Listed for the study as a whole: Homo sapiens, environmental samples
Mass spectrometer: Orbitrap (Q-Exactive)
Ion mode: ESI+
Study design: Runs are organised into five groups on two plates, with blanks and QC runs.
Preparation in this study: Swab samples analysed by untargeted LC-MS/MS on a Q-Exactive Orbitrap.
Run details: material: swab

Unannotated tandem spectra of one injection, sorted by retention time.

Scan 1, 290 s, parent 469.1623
m/z 84.0456 <0.05>  90.9501 <0.04>  123.1179 <0.07>  133.0663 <0.18>  138.0913 <1.00>  140.0692 <0.08>  142.1241 <0.09>  156.1042 <0.15>  238.1095 <0.04>  256.1211 <0.22>  321.1357 <0.22>  469.1614 <0.40>

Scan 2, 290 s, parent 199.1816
m/z 75.1009 <0.05>  83.0869 <0.18>  85.0659 <0.05>  88.9699 <0.18>  90.9778 <0.04>  93.0708 <0.05>  95.0502 <0.07>  95.0866 <0.07>  100.0771 <0.59>  106.9931 <0.05>  107.0868 <0.06>  107.9519 <0.12>  109.1027 <0.04>  111.1183 <0.14>  114.9728 <0.04>  121.1023 <0.04>  125.0041 <0.14>  128.9509 <1.00>  135.1186 <0.04>  135.9456 <0.37>  137.0976 <0.04>  139.0771 <0.05>  140.0484 <0.18>  146.9612 <0.79>  153.0917 <0.05>  153.9578 <0.26>  155.0718 <0.08>  155.9766 <0.12>  158.0046 <0.07>  158.9614 <0.39>  163.0772 <0.04>  163.1499 <0.05>  169.0515 <0.04>  176.9745 <0.17>  177.9588 <0.04>  199.1835 <0.66>

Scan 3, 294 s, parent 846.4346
m/z 107.0858 <0.05>  119.0857 <1.00>  120.0892 <0.08>  129.0560 <0.03>  135.0804 <0.28>  281.1428 <0.04>  415.2110 <0.18>  416.2134 <0.05>

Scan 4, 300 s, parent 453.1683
m/z 89.0607 <0.09>  94.0528 <0.08>  140.0686 <0.23>  145.8828 <0.08>  187.9702 <0.10>  229.1686 <0.07>  237.8262 <0.10>  408.7442 <0.08>  413.2738 <1.00>  414.2744 <0.11>

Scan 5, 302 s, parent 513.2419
m/z 81.0708 <0.04>  85.1024 <0.04>  89.0611 <0.16>  101.0725 <0.11>  123.1185 <0.12>  133.0868 <0.09>  197.0450 <0.15>  241.0681 <0.43>  242.0721 <0.03>  297.1303 <1.00>  298.1394 <0.17>  311.1299 <0.08>  319.1545 <0.04>  344.1375 <0.16>  345.1381 <0.03>  363.1846 <0.16>  410.1845 <0.10>  419.2397 <0.60>  420.2510 <0.16>  466.2413 <0.80>  467.2454 <0.27>  513.2411 <0.85>

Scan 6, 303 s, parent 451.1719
m/z 89.0610 <0.01>  92.0250 <0.01>  109.9641 <0.01>  114.1317 <0.01>  140.0699 <0.02>  147.0262 <0.01>  282.0971 <0.01>  451.1714 <1.00>

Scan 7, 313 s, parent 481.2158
m/z 89.0608 <0.09>  107.0869 <0.06>  109.1028 <0.05>  123.0437 <0.05>  123.1182 <0.19>  125.0974 <0.19>  140.0695 <0.20>  141.0176 <0.65>  184.0394 <0.05>  263.1250 <0.60>  264.1302 <0.10>  264.9989 <0.05>  265.1041 <0.63>  266.1099 <0.08>  310.1253 <0.36>  312.1107 <0.51>  313.1095 <0.07>  387.2134 <0.33>  388.2254 <0.08>  434.2134 <0.51>  435.2241 <0.10>  436.2057 <0.07>  481.2134 <1.00>

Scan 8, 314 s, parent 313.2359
m/z 81.0713 <0.03>  83.0869 <0.03>  95.0870 <0.04>  97.1023 <0.01>  98.9846 <0.18>  105.0339 <0.07>  107.0867 <0.01>  109.1027 <0.04>  121.1019 <0.02>  133.0652 <0.04>  135.1184 <0.02>  149.0617 <0.43>  155.0490 <0.04>  187.1134 <0.01>  211.1116 <0.01>  267.1775 <0.02>  268.2701 <0.02>  268.3039 <0.07>  269.1945 <0.03>  277.2208 <0.03>  279.2363 <0.03>  313.2348 <1.00>

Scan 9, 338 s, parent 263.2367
m/z 79.0555 <0.14>  81.0704 <0.78>  83.0860 <0.58>  85.0661 <0.12>  85.1018 <0.29>  93.0713 <0.33>  95.0859 <1.00>  97.1015 <0.54>  107.0871 <0.35>  109.1014 <0.65>  111.0814 <0.11>  111.1171 <0.25>  119.0874 <0.13>  121.1013 <0.55>  123.1169 <0.31>  124.1136 <0.12>  133.1032 <0.14>  135.1169 <0.65>  137.1341 <0.17>  138.1275 <0.24>  147.1187 <0.13>  149.1344 <0.33>  151.1500 <0.14>  152.1433 <0.23>  161.1342 <0.07>  163.1478 <0.34>  165.1662 <0.14>  166.1611 <0.20>  177.1661 <0.17>  180.1772 <0.31>  191.1812 <0.11>  194.1931 <0.29>  208.2059 <0.20>  245.2265 <0.27>  246.2325 <0.07>  247.2419 <0.58>

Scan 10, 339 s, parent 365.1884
m/z 81.0712 <0.05>  83.0867 <0.03>  95.0870 <0.06>  98.9846 <0.10>  109.1014 <0.08>  116.9732 <0.04>  123.1185 <0.06>  131.0013 <0.03>  145.0179 <0.04>  158.9971 <0.04>  173.0110 <0.07>  174.9899 <0.11>  177.0078 <0.05>  181.0533 <0.03>  189.0083 <0.12>  203.0232 <0.03>  279.1091 <0.15>  281.1195 <0.27>  282.1272 <0.05>  283.1351 <0.10>  297.1196 <0.06>  299.1301 <0.26>  300.1387 <0.06>  301.1456 <1.00>  302.1486 <0.21>  303.1464 <0.20>  319.1563 <0.99>  320.1588 <0.21>  321.1562 <0.16>  324.1677 <0.06>  337.1663 <0.10>  339.1675 <0.09>  342.1733 <0.07>  344.1795 <0.04>

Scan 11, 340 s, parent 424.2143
m/z 333.1504 <0.06>  335.1665 <0.30>  336.1680 <0.09>  337.1818 <1.00>  338.1850 <0.30>  339.1845 <0.05>  353.1768 <0.07>  355.1925 <0.90>  356.1956 <0.24>  357.1979 <0.03>  378.2081 <0.04>

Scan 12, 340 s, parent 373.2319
m/z 90.9771 <0.58>  327.1716 <0.04>  327.1913 <0.05>  327.2266 <1.00>  328.2296 <0.26>  329.2489 <0.04>  373.2320 <0.23>

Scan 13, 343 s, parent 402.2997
m/z 129.0182 <0.04>  133.0647 <0.40>  134.0680 <0.05>  141.0908 <0.16>  171.1378 <1.00>  172.1412 <0.06>  189.1272 <0.17>  190.1300 <0.03>  245.1892 <0.05>  273.1480 <0.69>  274.1514 <0.15>  329.2106 <0.39>  330.2136 <0.10>

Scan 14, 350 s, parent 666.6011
m/z 81.0704 <0.05>  83.0861 <0.05>  89.0611 <0.05>  95.0859 <0.05>  97.1025 <0.03>  109.1026 <0.03>  133.0877 <0.04>  281.2466 <0.04>  283.2197 <0.03>  283.2334 <0.05>  283.2628 <1.00>  284.2663 <0.15>  309.2782 <0.48>  310.2813 <0.12>  311.2937 <0.34>  666.6013 <0.26>

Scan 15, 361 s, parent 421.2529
m/z 85.0771 <0.05>  89.0610 <0.09>  109.1021 <0.04>  171.1398 <0.09>  173.0133 <0.06>  174.9924 <0.10>  177.0080 <0.07>  189.0055 <0.13>  203.0226 <0.03>  335.1668 <0.27>  337.1810 <0.26>  338.1909 <0.06>  339.1973 <0.19>  341.2005 <0.05>  353.1845 <0.07>  355.1920 <0.24>  356.2018 <0.03>  357.2082 <1.00>  358.2115 <0.31>  359.2083 <0.17>  375.2174 <0.48>  376.2296 <0.13>  377.2267 <0.09>  380.2304 <0.06>

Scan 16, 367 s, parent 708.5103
m/z 327.0771 <0.10>  383.1399 <0.29>  384.1436 <0.08>  439.2026 <0.55>  440.2057 <0.21>  495.2650 <1.00>  496.2684 <0.43>  497.2715 <0.07>  551.3276 <0.47>  552.3311 <0.24>  553.3340 <0.04>  607.3901 <0.44>  608.3932 <0.26>  609.3973 <0.05>  663.4524 <0.36>  664.4558 <0.24>  665.4600 <0.05>

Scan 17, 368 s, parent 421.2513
m/z 89.0610 <0.05>  147.1185 <0.05>  173.0130 <0.06>  174.9924 <0.06>  177.0076 <0.05>  189.0058 <0.08>  335.1657 <0.19>  336.1760 <0.05>  337.1821 <0.22>  338.1897 <0.04>  339.1971 <0.16>  340.2057 <0.05>  341.2050 <0.05>  353.1844 <0.09>  355.1921 <0.22>  356.2027 <0.07>  357.1655 <0.05>  357.2078 <1.00>  358.2112 <0.26>  359.2100 <0.15>  375.2175 <0.42>  376.2205 <0.13>  377.2233 <0.10>

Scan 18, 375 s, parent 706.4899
m/z 85.1020 <0.03>  87.0456 <0.10>  89.0602 <0.26>  101.0609 <0.06>  115.0768 <0.09>  117.0925 <0.15>  133.0859 <0.18>  175.1338 <0.03>  177.1138 <0.03>  233.1771 <0.05>  258.8737 <0.04>  291.2353 <0.03>  309.2835 <0.16>  327.0846 <0.11>  383.1475 <0.25>  384.1507 <0.04>  439.2024 <0.54>  440.2158 <0.10>  495.2656 <1.00>  496.2685 <0.31>  497.2762 <0.03>  551.3276 <0.55>  552.3300 <0.18>  607.3907 <0.54>  608.3948 <0.21>  663.4521 <0.56>  664.4678 <0.16>

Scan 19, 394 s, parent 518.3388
m/z 251.0462 <0.44>  252.0502 <0.07>  307.0747 <0.03>  307.1088 <0.61>  308.1123 <0.13>  363.1712 <1.00>  364.1741 <0.23>  419.2339 <0.41>  420.2370 <0.15>  475.2970 <0.18>  476.3092 <0.04>

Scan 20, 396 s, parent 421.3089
m/z 85.0771 <0.01>  89.0610 <0.01>  195.1242 <0.01>  309.1848 <0.05>  310.1923 <0.01>  365.2468 <0.16>  366.2501 <0.05>  421.3094 <1.00>

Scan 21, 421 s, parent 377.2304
m/z 85.0771 <0.03>  89.0609 <0.07>  98.9852 <0.06>  100.0771 <0.14>  112.0881 <0.04>  133.0872 <0.04>  151.0979 <0.06>  156.1383 <1.00>  157.1436 <0.14>  162.1806 <0.04>  241.7757 <0.03>  283.0939 <0.04>

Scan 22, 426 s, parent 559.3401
m/z 95.0495 <0.06>  127.0213 <0.08>  128.9246 <0.07>  149.0982 <0.05>  183.0837 <0.05>  188.9769 <0.06>  204.9542 <0.12>  222.9644 <0.83>  223.9671 <0.07>  224.9642 <0.05>  261.0208 <0.03>  278.9850 <0.04>  279.0269 <1.00>  280.0297 <0.13>  281.0237 <0.07>  335.0890 <0.13>  336.0976 <0.03>  447.3557 <0.03>

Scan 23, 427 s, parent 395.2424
m/z 85.0770 <0.05>  109.1025 <0.04>  110.0723 <0.04>  112.0878 <0.03>  173.0123 <0.07>  177.0074 <0.05>  189.0090 <0.07>  199.8130 <0.03>  204.9263 <0.04>  271.0296 <0.03>  303.2330 <0.13>  331.1804 <0.06>  349.1954 <0.08>  349.2332 <0.41>  350.2428 <0.04>  395.2408 <1.00>

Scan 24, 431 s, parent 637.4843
m/z 85.1021 <0.04>  89.0606 <0.06>  109.1026 <0.04>  117.0922 <0.04>  133.0871 <0.03>  177.1298 <0.15>  191.1093 <0.16>  217.1237 <0.05>  219.1048 <0.06>  233.1900 <0.64>  234.1954 <0.08>  237.1151 <0.14>  250.2564 <0.04>  273.1866 <0.13>  283.2676 <0.05>  293.1546 <0.06>  295.1740 <0.28>  309.2818 <0.07>  310.3142 <0.04>  339.1637 <0.04>  349.2163 <0.26>  350.2256 <0.04>  377.2151 <0.07>  391.2710 <0.04>  395.2290 <0.07>  395.2984 <0.05>  405.3078 <0.14>  406.3067 <0.04>  433.2817 <0.17>  451.2916 <0.14>  563.4095 <0.33>  564.4235 <0.17>  581.4300 <0.04>  619.4711 <1.00>  620.4738 <0.68>  621.4866 <0.07>

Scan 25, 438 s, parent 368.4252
m/z 81.0710 <0.01>  85.0765 <0.14>  87.0452 <0.01>  89.0610 <0.01>  102.9660 <0.01>  110.0724 <0.01>  112.0882 <0.02>  135.1184 <0.01>  327.2329 <0.01>  368.4247 <1.00>

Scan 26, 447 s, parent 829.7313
m/z 80.9492 <0.03>  81.0710 <0.05>  83.0866 <0.03>  85.1024 <0.05>  87.0451 <0.04>  89.0609 <0.04>  95.0866 <0.06>  97.1024 <0.03>  117.0923 <0.07>  133.0873 <0.07>  213.1869 <0.04>  551.5131 <0.19>  573.4988 <0.14>  574.4986 <0.05>  742.0581 <0.03>  829.7231 <1.00>

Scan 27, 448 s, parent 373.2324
m/z 90.9771 <0.73>  110.0722 <0.04>  112.0876 <0.04>  137.1340 <0.04>  153.1489 <0.03>  327.2266 <1.00>  328.2293 <0.26>  329.2364 <0.04>

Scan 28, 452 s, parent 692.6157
m/z 81.0711 <0.04>  83.0860 <0.08>  95.0868 <0.05>  97.1025 <0.06>  117.0922 <0.03>  309.2783 <1.00>  310.2813 <0.20>  311.2936 <0.17>  692.6183 <0.23>

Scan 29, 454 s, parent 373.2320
m/z 80.9491 <0.04>  90.9771 <0.74>  111.0931 <0.04>  255.2351 <0.04>  298.1594 <0.03>  327.2265 <1.00>  328.2301 <0.23>  351.0146 <0.03>  373.2363 <0.29>

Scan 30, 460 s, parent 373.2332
m/z 90.9771 <0.79>  327.1921 <0.06>  327.2264 <1.00>  328.2309 <0.24>  373.2364 <0.21>
